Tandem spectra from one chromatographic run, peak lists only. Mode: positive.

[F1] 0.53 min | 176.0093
95.0089;100
104.0136;43
86.0035;20
116.0058;15
125.0105;12
95.9978;12
146.0066;10
97.0009;4
118.0015;3
94.9860;3

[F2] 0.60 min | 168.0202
108.0171;100
100.0000;42
101.9970;39
109.0053;25
138.0141;20
100.9831;9
142.0127;9
120.9655;9
102.9988;8
103.9941;8

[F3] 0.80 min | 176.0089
95.0093;100
104.0146;69
116.0051;54
86.0026;39
86.9931;24
95.9964;16
106.9987;10
125.0081;8
146.0076;8
77.9884;7

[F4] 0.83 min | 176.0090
95.0097;100
104.0132;59
116.0066;24
86.0019;21
86.9923;19
125.0099;16
85.9604;7
77.9929;6
118.9901;6
76.9988;5

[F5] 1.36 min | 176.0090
95.0091;100
104.0142;58
86.0037;33
116.0049;21
86.9930;12
76.9982;8
125.0083;8
107.0021;7
120.9631;7
86.8817;5

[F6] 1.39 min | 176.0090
95.0090;100
104.0130;50
116.0056;23
125.0086;21
86.0033;18
86.9923;11
77.9883;10
107.0019;8
146.0077;8
109.9954;6

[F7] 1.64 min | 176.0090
95.0085;100
104.0138;41
86.0027;31
116.0062;30
125.0123;12
95.9990;11
77.9934;9
86.9917;8
155.0124;5
107.0025;5

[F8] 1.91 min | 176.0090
95.0078;100
104.0138;59
86.0037;48
116.0071;33
125.0109;21
116.9955;13
146.0060;10
96.0053;9
106.9997;7
138.9707;5

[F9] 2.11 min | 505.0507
287.0439;100
329.0306;56
347.0473;40
330.0414;19
165.0083;17
146.9970;15
225.0417;14
225.0101;14
207.0010;13
305.0418;12

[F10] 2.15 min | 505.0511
329.0367;100
347.0466;63
269.0351;52
287.0406;44
311.0303;40
206.9972;31
165.0069;29
243.0468;21
251.0241;19
128.9784;16

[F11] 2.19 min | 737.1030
287.0437;100
177.0525;50
323.0446;47
269.0301;44
445.0813;38
659.0946;30
251.0235;27
367.0294;26
463.1009;19
385.0447;17

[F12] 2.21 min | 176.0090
95.0087;100
86.0037;40
104.0140;34
116.0059;26
125.0101;20
86.9933;15
76.9978;12
146.0044;10
95.9975;8
108.0089;5

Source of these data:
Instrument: Maxis II HD Bruker q-TOF
Preparation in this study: Pooled pure compounds per plate column, analysed by LC-ESI-MS/MS on a Maxis II HD Bruker q-TOF in positive mode with one LC method.
Sample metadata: run type: standard; material: 2-[(E)-3-(4-hydroxy-3-methoxyphenyl)prop-2-enoyl]oxybutanedioic acid
Project: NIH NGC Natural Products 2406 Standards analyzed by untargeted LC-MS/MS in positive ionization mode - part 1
